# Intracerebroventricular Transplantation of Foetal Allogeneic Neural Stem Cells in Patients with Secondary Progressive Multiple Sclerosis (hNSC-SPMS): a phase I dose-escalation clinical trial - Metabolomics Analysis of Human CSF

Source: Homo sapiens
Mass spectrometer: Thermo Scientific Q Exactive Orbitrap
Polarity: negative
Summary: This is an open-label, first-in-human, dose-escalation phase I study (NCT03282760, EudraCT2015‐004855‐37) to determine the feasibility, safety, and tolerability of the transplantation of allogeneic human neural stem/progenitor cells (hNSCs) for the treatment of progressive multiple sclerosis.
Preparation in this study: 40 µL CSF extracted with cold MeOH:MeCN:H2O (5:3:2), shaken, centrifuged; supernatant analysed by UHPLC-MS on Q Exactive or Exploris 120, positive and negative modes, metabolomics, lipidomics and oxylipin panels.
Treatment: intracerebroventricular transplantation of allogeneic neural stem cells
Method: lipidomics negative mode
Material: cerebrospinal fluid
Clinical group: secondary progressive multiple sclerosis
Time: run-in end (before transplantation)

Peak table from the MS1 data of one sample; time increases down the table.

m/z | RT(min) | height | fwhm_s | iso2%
140.071 | 1.35 | 9.0e4 | 14 | -
150.066 | 1.35 | 8.8e4 | 8 | -
143.045 | 1.35 | 7.9e4 | 2 | -
221.129 | 1.35 | 5.3e4 | 127 | -
198.124 | 1.35 | 2.0e4 | 13 | -
294.183 | 1.35 | 1.8e4 | 7 | -
144.065 | 1.35 | 1.8e4 | 10 | -
222.318 | 1.35 | 1.6e4 | 6 | -
169.086 | 1.35 | 1.4e4 | 10 | -
508.121 | 1.35 | 1.3e4 | 5 | -
188.004 | 1.35 | 1.3e4 | 6 | -
184.134 | 1.35 | 1.1e4 | 4 | -
238.672 | 1.36 | 1.0e5 | 2 | -
223.676 | 1.36 | 5.2e4 | 2 | -
222.933 | 1.36 | 3.9e4 | 8 | -
175.087 | 1.36 | 3.2e4 | 66 | -
223.107 | 1.36 | 2.2e4 | 6 | -
245.151 | 1.36 | 2.1e4 | 5 | -
317.977 | 1.36 | 1.9e4 | 17 | -
281.249 | 1.36 | 1.9e4 | 12 | -
127.050 | 1.36 | 1.6e4 | 15 | -
310.178 | 1.36 | 1.3e4 | 4 | -
185.129 | 1.36 | 1.3e4 | 6 | -
160.097 | 1.36 | 1.2e4 | 52 | -
201.103 | 1.36 | 1.1e4 | 9 | -
183.138 | 1.36 | 9.5e3 | 5 | -
139.075 | 1.36 | 8.0e3 | 6 | -
133.076 | 1.36 | 7.6e3 | 3 | -
331.053 | 1.37 | 8.0e4 | 6 | 15
360.017 | 1.37 | 2.7e4 | 14 | -
177.967 | 1.37 | 1.5e4 | 10 | -
146.081 | 1.37 | 1.1e4 | 8 | -
199.098 | 1.37 | 1.1e4 | 6 | -
165.077 | 1.37 | 9.2e3 | 7 | -
141.091 | 1.37 | 6.6e3 | 3 | -
238.677 | 1.37 | 8.4e4 | 2 | -
191.983 | 1.37 | 5.1e4 | 93 | -
497.167 | 1.37 | 4.0e4 | 3 | -
223.133 | 1.37 | 2.3e4 | 8 | -
160.935 | 1.37 | 1.5e4 | 32 | -
168.002 | 1.37 | 1.4e4 | 20 | -
319.034 | 1.38 | 7.9e4 | 7 | -
301.144 | 1.38 | 1.4e4 | 5 | -
399.041 | 1.38 | 1.2e4 | 5 | -
571.111 | 1.38 | 1.1e4 | 3 | -
182.101 | 1.38 | 1.1e4 | 8 | -
155.061 | 1.38 | 6.2e3 | 4 | -
140.071 | 1.39 | 9.4e4 | 2 | -
146.965 | 1.39 | 5.9e4 | 4 | -
226.987 | 1.39 | 4.7e4 | 6 | -
377.058 | 1.39 | 2.9e4 | 7 | -
255.055 | 1.39 | 2.0e4 | 3 | -
257.239 | 1.39 | 1.4e4 | 3 | -
147.066 | 1.39 | 1.0e4 | 7 | -
296.161 | 1.39 | 9.5e3 | 2 | -
178.061 | 1.39 | 9.0e3 | 4 | -
318.036 | 1.39 | 1.1e5 | 6 | -
187.009 | 1.39 | 8.8e4 | 51 | -
745.138 | 1.39 | 2.3e4 | 13 | -
377.985 | 1.39 | 2.3e4 | 12 | -
303.024 | 1.39 | 2.1e4 | 13 | -
194.118 | 1.39 | 2.1e4 | 55 | -
447.082 | 1.39 | 2.0e4 | 7 | -
241.156 | 1.39 | 1.8e4 | 3 | -
425.040 | 1.39 | 1.6e4 | 19 | -
271.228 | 1.39 | 1.6e4 | 4 | -
301.005 | 1.39 | 1.4e4 | 5 | -
156.056 | 1.39 | 1.3e4 | 4 | -
138.091 | 1.39 | 7.5e3 | 5 | -
261.136 | 1.40 | 2.3e4 | 4 | -
170.093 | 1.40 | 1.6e4 | 5 | -
173.092 | 1.40 | 1.3e4 | 9 | -
292.167 | 1.40 | 1.2e4 | 3 | -
142.050 | 1.40 | 1.1e4 | 10 | -
176.959 | 1.40 | 9.9e3 | 4 | -
136.039 | 1.40 | 9.9e3 | 8 | -
145.086 | 1.40 | 7.4e3 | 3 | -
172.087 | 1.40 | 6.9e3 | 3 | -
223.677 | 1.41 | 4.7e4 | 5 | -
224.671 | 1.41 | 2.8e4 | 6 | -
376.988 | 1.41 | 2.5e4 | 10 | -
279.172 | 1.41 | 1.6e4 | 6 | -
305.031 | 1.41 | 1.4e4 | 4 | -
174.954 | 1.41 | 1.4e4 | 14 | -
178.087 | 1.41 | 1.4e4 | 6 | -
138.074 | 1.41 | 1.0e4 | 7 | -
200.729 | 1.41 | 1.5e4 | 7 | -
182.118 | 1.41 | 1.3e4 | 11 | -
191.128 | 1.41 | 1.2e4 | 3 | -
223.380 | 1.42 | 5.6e4 | 3 | -
441.017 | 1.42 | 1.8e4 | 24 | -
209.030 | 1.43 | 9.0e4 | 5 | -
459.203 | 1.43 | 6.0e4 | 3 | -
344.039 | 1.43 | 4.1e4 | 66 | -
302.081 | 1.43 | 3.1e4 | 3 | -
266.151 | 1.43 | 1.6e4 | 4 | -
201.904 | 1.43 | 1.3e4 | 4 | -
381.071 | 1.44 | 8.5e4 | 4 | 20
150.066 | 1.44 | 7.5e4 | 4 | -
209.067 | 1.44 | 2.4e4 | 3 | -
375.042 | 1.44 | 2.1e4 | 9 | -
168.019 | 1.44 | 1.8e4 | 7 | -
137.071 | 1.45 | 8.9e4 | 6 | -
153.102 | 1.45 | 7.1e4 | 5 | -
169.016 | 1.45 | 1.4e4 | 3 | -
359.015 | 1.45 | 8.9e4 | 77 | -
395.244 | 1.45 | 5.1e4 | 3 | -
223.681 | 1.45 | 3.5e4 | 4 | -
499.090 | 1.45 | 3.5e4 | 4 | -
286.065 | 1.45 | 2.3e4 | 4 | -
191.118 | 1.45 | 1.4e4 | 18 | -
128.034 | 1.45 | 1.2e4 | 3 | -
355.998 | 1.46 | 4.8e4 | 4 | -
255.135 | 1.46 | 3.6e4 | 6 | -
192.980 | 1.46 | 3.6e4 | 3 | -
225.757 | 1.46 | 3.2e4 | 5 | -
210.113 | 1.46 | 2.2e4 | 16 | -
218.999 | 1.46 | 1.9e4 | 33 | -
156.066 | 1.46 | 1.8e4 | 59 | -
136.050 | 1.46 | 1.3e4 | 14 | -
283.086 | 1.47 | 8.0e4 | 7 | -
140.070 | 1.47 | 7.3e4 | 2 | -
243.035 | 1.47 | 5.0e4 | 6 | -
162.892 | 1.47 | 4.6e4 | 10 | -
201.062 | 1.47 | 3.6e4 | 3 | -
211.133 | 1.47 | 3.0e4 | 21 | -
222.317 | 1.47 | 2.6e4 | 4 | -
430.686 | 1.47 | 2.5e4 | 8 | -
270.146 | 1.47 | 2.5e4 | 16 | -
253.155 | 1.47 | 2.4e4 | 16 | -
132.044 | 1.47 | 2.3e4 | 30 | -
335.975 | 1.47 | 2.0e4 | 13 | -
173.118 | 1.47 | 1.7e4 | 16 | -
158.035 | 1.47 | 1.6e4 | 10 | -
288.182 | 1.47 | 1.4e4 | 7 | -
335.570 | 1.47 | 7.9e4 | 8 | -
265.155 | 1.47 | 2.9e4 | 3 | -
355.001 | 1.47 | 2.2e4 | 4 | -
152.967 | 1.47 | 1.4e4 | 8 | -
149.060 | 1.47 | 1.2e4 | 17 | -
159.032 | 1.47 | 1.2e4 | 13 | -
137.071 | 1.48 | 9.3e4 | 2 | -
206.996 | 1.48 | 8.8e4 | 3 | -
150.008 | 1.48 | 8.8e4 | 12 | -
261.042 | 1.48 | 8.7e4 | 6 | -
221.049 | 1.48 | 6.2e4 | 6 | -
148.076 | 1.48 | 6.1e4 | 9 | -
232.109 | 1.48 | 3.0e4 | 7 | -
237.124 | 1.48 | 2.4e4 | 11 | -
177.066 | 1.48 | 2.4e4 | 7 | -
196.097 | 1.48 | 1.6e4 | 49 | -
167.118 | 1.48 | 1.3e4 | 11 | -
149.071 | 1.49 | 7.5e4 | 6 | -
242.038 | 1.49 | 4.8e4 | 6 | -
204.026 | 1.49 | 3.9e4 | 61 | -
222.318 | 1.49 | 3.1e4 | 4 | -
189.102 | 1.49 | 2.3e4 | 21 | -
156.102 | 1.49 | 2.0e4 | 6 | -
154.050 | 1.49 | 1.8e4 | 31 | -
140.071 | 1.50 | 9.0e4 | 2 | -
164.082 | 1.50 | 7.7e4 | 6 | -
227.140 | 1.50 | 3.4e4 | 3 | -
228.124 | 1.50 | 2.6e4 | 4 | -
199.108 | 1.50 | 2.4e4 | 7 | -
192.981 | 1.50 | 2.1e4 | 4 | -
192.102 | 1.50 | 1.7e4 | 9 | -
135.044 | 1.50 | 1.4e4 | 30 | -
173.092 | 1.50 | 1.2e4 | 11 | -
134.035 | 1.50 | 1.1e4 | 6 | -
209.093 | 1.50 | 1.9e4 | 24 | -
137.071 | 1.51 | 1.0e5 | 1 | -
403.053 | 1.51 | 2.2e4 | 13 | -
497.167 | 1.51 | 2.0e4 | 5 | -
284.030 | 1.51 | 1.8e4 | 28 | -
226.120 | 1.51 | 1.5e4 | 26 | -
178.087 | 1.51 | 1.5e4 | 5 | -
171.077 | 1.51 | 1.2e4 | 5 | -
130.065 | 1.51 | 1.1e4 | 2 | -
255.172 | 1.52 | 1.5e4 | 25 | -
157.035 | 1.53 | 6.0e4 | 12 | -
428.184 | 1.53 | 3.6e4 | 2 | -
233.129 | 1.53 | 1.9e4 | 25 | -
469.211 | 1.53 | 1.7e4 | 5 | -
191.118 | 1.53 | 1.4e4 | 8 | -
129.091 | 1.53 | 9.8e3 | 2 | -
161.045 | 1.53 | 8.1e4 | 43 | -
169.097 | 1.53 | 5.3e4 | 66 | -
220.995 | 1.53 | 4.4e4 | 103 | -
429.301 | 1.53 | 2.8e4 | 4 | -
261.136 | 1.53 | 2.5e4 | 6 | -
625.246 | 1.53 | 2.0e4 | 2 | -
169.086 | 1.53 | 1.4e4 | 11 | -
223.380 | 1.54 | 5.0e4 | 3 | -
223.677 | 1.54 | 3.6e4 | 3 | -
224.672 | 1.54 | 2.4e4 | 3 | -
478.253 | 1.54 | 2.2e4 | 14 | -
434.266 | 1.55 | 3.8e4 | 5 | -
197.154 | 1.55 | 1.5e4 | 6 | -
192.958 | 1.55 | 1.3e4 | 5 | -
188.010 | 1.55 | 1.2e4 | 7 | -
